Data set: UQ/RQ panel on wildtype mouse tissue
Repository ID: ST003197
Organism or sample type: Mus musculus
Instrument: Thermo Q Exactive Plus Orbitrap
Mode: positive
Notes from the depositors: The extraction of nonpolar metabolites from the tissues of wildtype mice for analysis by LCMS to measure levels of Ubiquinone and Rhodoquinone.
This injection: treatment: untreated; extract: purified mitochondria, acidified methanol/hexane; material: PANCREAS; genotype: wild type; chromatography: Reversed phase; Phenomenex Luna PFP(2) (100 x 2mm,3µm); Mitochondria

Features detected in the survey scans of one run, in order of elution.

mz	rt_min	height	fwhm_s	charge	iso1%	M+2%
730.575	9.74	7.7e4	7	-	-	-
862.497	9.74	7.5e4	2	-	-	-
802.625	9.74	5.2e4	1	-	-	-
934.939	9.74	4.6e4	1	-	-	-
873.485	9.74	4.4e4	2	-	-	-
921.008	9.74	4.1e4	2	-	-	-
882.013	9.74	3.9e4	1	-	-	-
947.957	9.74	3.7e4	2	1	92	-
913.463	9.74	3.5e4	1	-	-	-
951.557	9.74	3.5e4	1	-	-	-
797.582	9.74	3.3e4	1	-	-	-
838.979	9.74	3.1e4	2	-	-	-
751.546	9.74	3.1e4	2	-	-	-
928.985	9.74	2.7e4	1	-	-	-
888.005	9.74	2.2e4	2	-	-	-
874.737	9.74	5.9e4	9	-	-	-
899.498	9.74	5.8e4	5	-	-	-
889.547	9.74	5.7e4	3	-	-	-
805.445	9.74	5.0e4	4	-	-	-
859.994	9.74	4.3e4	1	-	-	-
833.446	9.74	3.5e4	2	-	-	-
880.012	9.74	3.3e4	2	-	-	-
876.005	9.74	3.1e4	2	-	-	-
890.019	9.74	2.8e4	2	-	-	-
915.958	9.74	2.8e4	1	-	-	-
974.421	9.74	2.6e4	1	-	-	-
989.420	9.74	2.4e4	2	-	-	-
937.962	9.74	2.3e4	1	-	-	-
914.959	9.74	2.2e4	1	-	-	-
841.035	9.74	7.6e4	4	-	-	-
895.998	9.74	4.5e4	2	-	-	-
918.963	9.74	4.4e4	1	-	-	-
933.940	9.74	4.4e4	1	-	-	-
926.464	9.74	4.0e4	2	-	-	-
846.000	9.74	3.7e4	3	-	-	-
753.555	9.74	3.5e4	2	-	-	-
618.295	9.74	3.5e4	2	-	-	-
836.975	9.74	3.2e4	3	-	-	-
791.017	9.74	3.0e4	1	-	-	-
926.954	9.74	3.0e4	3	1	90	-
795.550	9.74	2.6e4	4	-	-	-
757.577	9.74	2.6e4	3	-	-	-
935.958	9.74	2.6e4	3	-	-	-
940.949	9.74	2.5e4	2	-	-	-
797.041	9.74	2.3e4	2	-	-	-
952.439	9.74	2.2e4	1	-	-	-
830.997	9.74	2.2e4	1	-	-	-
737.583	9.74	2.2e4	5	-	-	-
898.972	9.74	2.1e4	1	-	-	-
920.528	9.74	7.6e4	2	-	-	-
842.025	9.74	7.4e4	2	-	-	-
828.996	9.74	7.1e4	3	-	-	-
877.496	9.74	7.0e4	3	-	-	-
892.971	9.74	6.4e4	2	-	-	-
919.481	9.74	6.4e4	1	2	87	-
851.464	9.74	6.3e4	6	-	-	-
806.424	9.74	6.3e4	4	1	68	-
907.508	9.74	6.2e4	3	-	-	-
779.430	9.74	6.0e4	4	1	54	28
868.011	9.74	5.5e4	4	-	-	-
860.996	9.74	4.9e4	2	1	48	60
867.001	9.74	4.8e4	2	-	-	-
845.984	9.74	4.7e4	1	-	-	-
853.003	9.74	4.6e4	3	-	-	-
731.578	9.74	4.5e4	3	-	-	-
847.001	9.74	4.5e4	3	-	-	-
858.976	9.74	4.4e4	2	-	-	-
993.384	9.74	4.3e4	2	1	64	-
967.487	9.74	4.3e4	3	-	-	-
881.000	9.74	4.2e4	2	-	-	-
927.483	9.74	4.0e4	3	-	-	-
844.988	9.74	3.9e4	2	-	-	-
794.563	9.74	3.9e4	8	-	-	-
912.461	9.74	3.9e4	1	-	-	-
805.556	9.74	3.9e4	3	-	-	-
900.470	9.74	3.9e4	2	-	-	-
851.988	9.74	3.9e4	3	-	-	-
864.000	9.74	3.7e4	7	-	-	-
876.994	9.74	3.7e4	2	-	-	-
887.006	9.74	3.6e4	2	-	-	-
778.421	9.74	3.5e4	3	-	-	-
960.533	9.74	3.1e4	2	-	-	-
834.467	9.74	2.8e4	1	-	-	-
944.957	9.74	2.8e4	2	-	-	-
789.024	9.74	2.7e4	3	1	70	-
924.953	9.74	2.2e4	2	-	-	-
795.424	9.74	2.1e4	2	-	-	-
863.508	9.75	7.8e4	3	-	-	-
878.500	9.75	7.5e4	1	1	84	-
903.537	9.75	7.4e4	3	-	-	-
852.485	9.75	7.1e4	3	2	56	-
853.485	9.75	7.1e4	7	2	68	-
885.473	9.75	6.7e4	1	1	70	-
829.005	9.75	6.6e4	3	-	-	-
854.985	9.75	5.8e4	2	-	-	-
804.570	9.75	5.5e4	2	-	-	-
881.998	9.75	5.3e4	2	-	-	-
842.992	9.75	5.3e4	2	-	-	-
828.036	9.75	4.7e4	3	-	-	-
777.547	9.75	4.3e4	8	-	-	-
847.985	9.75	3.9e4	2	-	-	-
824.429	9.75	3.6e4	1	-	-	-
850.977	9.75	3.5e4	1	-	-	-
874.987	9.75	3.3e4	1	-	-	-
830.475	9.75	3.2e4	1	-	-	-
886.008	9.75	3.0e4	3	-	-	-
827.025	9.75	2.9e4	3	-	-	-
971.938	9.75	2.8e4	1	-	-	-
641.162	9.75	2.6e4	2	-	-	-
646.756	9.75	2.4e4	1	-	-	-
819.462	9.75	2.3e4	2	-	-	-
828.519	9.75	7.6e4	2	-	-	-
835.619	9.75	6.9e4	4	-	-	-
877.482	9.75	6.4e4	2	-	-	-
797.573	9.75	4.0e4	2	-	-	-
775.626	9.75	3.9e4	3	-	-	-
930.455	9.75	3.7e4	1	-	-	-
875.991	9.75	3.1e4	2	-	-	-
751.523	9.75	2.7e4	1	-	-	-
804.445	9.75	2.6e4	3	-	-	-
842.014	9.76	5.8e4	2	-	-	-
809.581	9.76	5.2e4	3	-	-	-
872.996	9.76	2.6e4	1	-	-	-
606.250	9.76	2.3e4	2	1	63	-
829.497	9.76	7.0e4	2	-	-	-
626.206	9.76	6.5e4	3	-	-	-
807.578	9.76	6.1e4	11	-	-	-
880.001	9.76	2.8e4	1	-	-	-
837.979	9.76	2.3e4	2	-	-	-
796.043	9.76	2.3e4	4	-	-	-
917.968	9.76	2.2e4	2	-	-	-
876.501	9.76	6.5e4	1	-	-	-
817.653	9.76	6.2e4	9	-	-	-
878.490	9.76	6.1e4	2	-	-	-
906.469	9.76	3.5e4	2	-	-	-
611.337	9.76	3.4e4	4	-	-	-
960.556	9.76	3.3e4	3	-	-	-
802.482	9.76	3.2e4	2	-	-	-
891.986	9.76	3.0e4	1	-	-	-
807.442	9.76	2.9e4	3	-	-	-
910.536	9.76	6.0e4	3	-	-	-
759.436	9.76	3.3e4	4	-	-	-
972.475	9.76	3.1e4	1	-	-	-
833.021	9.76	2.8e4	3	-	-	-
728.567	9.76	2.8e4	4	-	-	-
835.601	9.77	6.3e4	4	-	-	-
852.493	9.77	5.8e4	1	-	-	-
796.574	9.77	4.7e4	6	-	-	-
832.495	9.77	3.3e4	2	-	-	-
993.391	9.77	3.1e4	1	-	-	-
831.556	9.77	3.5e4	2	-	-	-
828.022	9.77	3.4e4	2	-	-	-
819.044	9.77	2.6e4	2	-	-	-
884.981	9.77	2.4e4	1	-	-	-
831.570	9.77	3.3e4	2	-	-	-
965.527	9.77	2.5e4	2	-	-	-
934.533	9.77	4.2e4	1	-	-	-
802.468	9.77	3.2e4	6	-	-	-
832.046	9.77	2.6e4	2	-	-	-
630.549	9.77	2.5e4	1	-	-	-
855.002	9.77	2.5e4	1	-	-	-
610.335	9.78	7.4e4	6	-	-	-
932.470	9.78	6.8e4	5	-	-	-
928.584	9.78	6.7e4	8	-	-	-
815.681	9.78	6.7e4	2	-	-	-
886.535	9.78	5.6e4	2	-	-	-
901.539	9.78	4.9e4	3	-	-	-
907.493	9.78	4.8e4	1	-	-	-
893.973	9.78	3.2e4	2	-	-	-
856.990	9.78	2.9e4	1	-	-	-
631.561	9.78	2.1e4	2	-	-	-
861.517	9.78	5.3e4	2	-	-	-
856.014	9.78	5.0e4	2	-	-	-
751.534	9.78	3.2e4	3	-	-	-
636.345	9.78	3.1e4	2	-	-	-
826.544	9.78	3.0e4	1	-	-	-
745.577	9.78	2.6e4	1	-	-	-
840.029	9.78	2.4e4	6	-	-	-
828.507	9.78	7.1e4	3	-	-	-
926.510	9.78	5.7e4	2	-	-	-
914.448	9.78	5.3e4	3	-	-	-
867.477	9.78	4.3e4	1	-	-	-
924.487	9.78	3.3e4	6	-	-	-
891.007	9.78	2.7e4	2	-	-	-
891.981	9.78	2.5e4	2	-	-	-
797.564	9.78	2.2e4	2	-	-	-
980.454	9.78	2.1e4	1	-	-	-
666.359	9.78	4.6e4	6	-	-	-
781.559	9.78	4.5e4	3	-	-	-
820.011	9.78	3.7e4	4	-	-	-
923.503	9.78	3.7e4	5	-	-	-
917.443	9.79	6.2e4	3	-	-	-
935.462	9.79	3.9e4	3	-	-	-
654.547	9.79	3.9e4	12	-	-	-
799.548	9.79	2.3e4	9	-	-	-
857.430	9.79	7.1e4	1	-	-	-
815.546	9.79	4.0e4	2	-	-	-
788.736	9.79	3.5e4	2	-	-	-
949.558	9.79	3.2e4	1	-	-	-
827.523	9.79	2.8e4	1	-	-	-
983.472	9.79	2.2e4	1	-	-	-
815.700	9.79	7.0e4	1	-	-	-
772.526	9.79	7.0e4	4	1	33	-
947.413	9.79	5.2e4	1	-	-	-
813.679	9.79	4.9e4	18	-	-	-
816.556	9.79	4.2e4	1	-	-	-
793.699	9.79	4.2e4	5	-	-	-
804.559	9.79	3.9e4	2	-	-	-
769.556	9.79	3.3e4	2	-	-	-
977.428	9.79	3.3e4	2	-	-	-
803.449	9.79	2.8e4	2	-	-	-
718.553	9.79	2.5e4	9	-	-	-
803.639	9.79	2.3e4	3	-	-	-
854.006	9.79	2.1e4	2	-	-	-
685.382	9.79	2.1e4	2	-	-	-
918.473	9.79	3.4e4	1	-	-	-
976.441	9.79	3.2e4	7	-	-	-
764.235	9.79	3.1e4	17	-	-	-
875.729	9.79	2.9e4	7	-	-	-
801.673	9.79	2.3e4	15	-	-	-
826.683	9.80	4.1e4	3	-	-	-
826.530	9.80	3.9e4	2	-	-	-
946.440	9.80	3.7e4	2	-	-	-
907.480	9.80	3.4e4	3	-	-	-
831.541	9.80	2.1e4	2	-	-	-
841.014	9.80	3.0e4	3	-	-	-
828.012	9.80	2.9e4	1	-	-	-
804.571	9.80	2.5e4	2	-	-	-
753.544	9.80	2.5e4	13	-	-	-
953.447	9.80	2.4e4	2	-	-	-
837.219	9.80	2.4e4	8	-	-	-
883.536	9.80	6.8e4	6	-	-	-
889.450	9.80	4.5e4	2	-	-	-
772.622	9.80	4.3e4	13	1	43	-
982.493	9.80	3.2e4	2	1	65	-
954.457	9.80	3.1e4	1	-	-	-
706.395	9.80	2.6e4	5	-	-	-
920.509	9.80	2.4e4	1	-	-	-
955.474	9.80	2.3e4	2	-	-	-
619.189	9.80	2.3e4	2	1	51	-
988.451	9.80	2.2e4	2	-	-	-
989.431	9.80	2.2e4	5	-	-	-
975.433	9.81	6.2e4	6	-	-	-
819.605	9.81	4.4e4	4	-	-	-
616.187	9.81	3.5e4	2	1	38	56
868.482	9.81	3.3e4	2	-	-	-
819.438	9.81	2.3e4	1	-	-	-
936.477	9.81	4.4e4	1	-	-	-
630.627	9.81	2.4e4	3	-	-	-
633.582	9.81	2.4e4	14	-	-	-
991.449	9.81	2.1e4	2	-	-	-
949.423	9.81	3.9e4	2	-	-	-
820.584	9.81	2.2e4	1	-	-	-
953.457	9.81	2.1e4	2	-	-	-
872.625	9.81	2.1e4	5	-	-	-
802.638	9.81	4.7e4	3	-	-	-
721.595	9.81	4.0e4	13	-	-	-
908.489	9.81	2.7e4	2	-	-	-
751.538	9.81	2.5e4	1	-	-	-
856.431	9.82	7.0e4	3	-	-	-
969.503	9.82	6.8e4	5	-	-	-
929.416	9.82	6.8e4	2	-	-	-
792.668	9.82	6.6e4	14	-	-	-
883.515	9.82	6.1e4	1	-	-	-
967.504	9.82	5.9e4	4	-	-	-
850.469	9.82	5.5e4	9	-	-	-
999.493	9.82	2.3e4	4	-	-	-
866.473	9.82	4.7e4	8	-	-	-
938.461	9.82	4.6e4	3	-	-	-
930.431	9.82	4.0e4	5	-	-	-
918.464	9.82	3.2e4	2	-	-	-
885.439	9.82	2.7e4	2	-	-	-
992.490	9.82	2.7e4	3	-	-	-
800.657	9.82	2.7e4	4	-	-	-
607.556	9.82	2.4e4	1	-	-	-
951.438	9.82	2.4e4	5	-	-	-
952.466	9.82	2.3e4	4	-	-	-
826.552	9.82	2.3e4	2	-	-	-
886.551	9.82	5.1e4	4	-	-	-
912.450	9.82	4.4e4	3	-	-	-
899.504	9.82	2.9e4	1	-	-	-
855.433	9.82	6.4e4	7	-	-	-
863.546	9.82	5.7e4	3	-	-	-
836.216	9.82	5.6e4	10	-	-	-
900.550	9.82	4.3e4	34	-	-	-
965.496	9.82	3.9e4	6	-	-	-
837.293	9.82	2.8e4	4	-	-	-
865.008	9.82	2.6e4	1	-	-	-
979.468	9.82	2.2e4	1	-	-	-
947.393	9.83	5.5e4	3	-	-	-
802.644	9.83	4.0e4	7	-	-	-
908.504	9.83	2.2e4	3	-	-	-
927.436	9.83	7.5e4	7	-	-	-
903.588	9.83	4.0e4	1	-	-	-
775.620	9.83	2.9e4	1	-	-	-
631.547	9.83	3.0e4	13	-	-	-
866.637	9.83	2.3e4	3	-	-	-
912.589	9.83	3.3e4	11	-	-	-
865.597	9.83	2.6e4	1	-	-	-
977.459	9.84	4.3e4	10	-	-	-
934.545	9.84	3.6e4	7	-	-	-
960.565	9.84	3.3e4	7	-	-	-
964.497	9.84	2.9e4	3	-	-	-
829.506	9.84	2.4e4	1	-	-	-
928.422	9.84	6.0e4	6	-	-	-
919.513	9.84	2.8e4	3	1	64	-
804.440	9.84	2.6e4	7	1	53	-
728.566	9.84	2.2e4	11	-	-	-
903.562	9.84	4.3e4	1	-	-	-
933.527	9.84	3.6e4	1	-	-	-
834.512	9.84	3.3e4	1	-	-	-
949.416	9.84	4.1e4	7	-	-	-
935.494	9.84	2.9e4	2	-	-	-
804.564	9.84	2.3e4	2	-	-	-
937.462	9.85	4.1e4	5	-	-	-
901.548	9.85	3.7e4	11	-	-	-
950.437	9.85	2.5e4	2	-	-	-
809.572	9.85	2.5e4	3	-	-	-
732.570	9.85	2.2e4	3	-	-	-
948.398	9.85	3.2e4	3	-	-	-
870.483	9.85	2.3e4	2	-	-	-
853.493	9.85	5.7e4	2	-	-	-
978.465	9.85	3.7e4	7	-	-	-
624.202	9.85	3.5e4	8	-	-	-
765.412	9.85	2.5e4	1	-	-	-
775.605	9.85	2.4e4	1	-	-	-
863.559	9.86	5.4e4	2	-	-	-
950.415	9.86	2.5e4	1	-	-	-
907.631	9.86	3.8e4	6	-	-	-
800.678	9.86	2.9e4	6	-	-	-
827.687	9.86	2.4e4	14	-	-	-
816.568	9.86	6.8e4	13	-	-	-
863.549	9.86	5.1e4	1	-	-	-
803.429	9.86	4.9e4	10	-	-	-
826.694	9.86	3.8e4	12	-	-	-
842.456	9.86	3.1e4	8	-	-	-
893.648	9.86	2.8e4	12	-	-	-
886.575	9.86	5.5e4	5	-	-	-
744.578	9.86	4.0e4	3	-	-	-
607.555	9.86	2.3e4	4	-	-	-
866.615	9.86	2.3e4	2	-	-	-
793.700	9.87	4.8e4	3	-	-	-
650.523	9.87	4.1e4	17	-	-	-
932.487	9.87	3.7e4	5	-	-	-
864.612	9.87	3.7e4	5	-	-	-
607.567	9.87	3.0e4	2	-	-	-
817.662	9.87	2.8e4	4	-	-	-
919.504	9.87	2.5e4	3	-	-	-
948.423	9.87	2.3e4	3	-	-	-
923.500	9.87	2.1e4	6	-	-	-
851.482	9.88	2.8e4	1	-	-	-
770.517	9.88	2.1e4	1	-	-	-
818.443	9.88	4.2e4	13	-	-	-
912.422	9.88	5.5e4	4	-	-	-
834.605	9.88	5.3e4	2	-	-	-
919.519	9.88	2.5e4	2	-	-	-
866.441	9.89	4.2e4	4	-	-	-
933.523	9.89	3.2e4	1	-	-	-
908.640	9.89	2.3e4	4	-	-	-
847.465	9.89	3.0e4	1	-	-	-
770.568	9.89	2.7e4	1	-	-	-
857.430	9.89	3.3e4	2	-	-	-
853.490	9.90	4.1e4	5	-	-	-
794.562	9.90	3.1e4	3	-	-	-
830.423	9.90	2.1e4	9	-	-	-
864.451	9.90	3.8e4	10	-	-	-
946.544	9.90	3.2e4	1	-	-	-
884.555	9.90	2.9e4	1	-	-	-
928.590	9.90	4.0e4	3	-	-	-
793.682	9.90	3.6e4	8	-	-	-
866.634	9.90	2.1e4	3	-	-	-
847.457	9.91	2.8e4	2	-	-	-
732.561	9.91	2.1e4	2	-	-	-
834.635	9.91	5.3e4	5	-	-	-
864.606	9.91	3.9e4	2	-	-	-
938.457	9.91	2.9e4	1	-	-	-
936.491	9.91	2.6e4	3	-	-	-
815.557	9.92	5.2e4	14	-	-	-
874.746	9.92	2.9e4	2	-	-	-
928.444	9.92	3.3e4	4	-	-	-
808.682	9.92	2.4e4	9	-	-	-
883.519	9.92	3.6e4	2	-	-	-
764.409	9.92	3.3e4	3	-	-	-
945.459	9.92	3.0e4	2	-	-	-
867.466	9.92	2.1e4	9	-	-	-
847.478	9.92	2.6e4	2	-	-	-
866.613	9.93	2.3e4	5	-	-	-
907.518	9.93	3.0e4	2	-	-	-
819.451	9.93	2.5e4	10	1	82	-
972.472	9.93	2.9e4	3	-	-	-
868.604	9.94	2.3e4	3	-	-	-
649.519	9.94	7.7e4	38	-	-	-
731.592	9.94	2.6e4	13	-	-	-
793.700	9.94	2.8e4	2	-	-	-
843.465	9.94	2.3e4	2	-	-	-
933.537	9.94	3.3e4	3	-	-	-
817.570	9.94	3.0e4	11	-	-	-
926.451	9.95	4.8e4	1	-	-	-
931.494	9.95	4.1e4	2	-	-	-
883.530	9.95	3.2e4	2	-	-	-
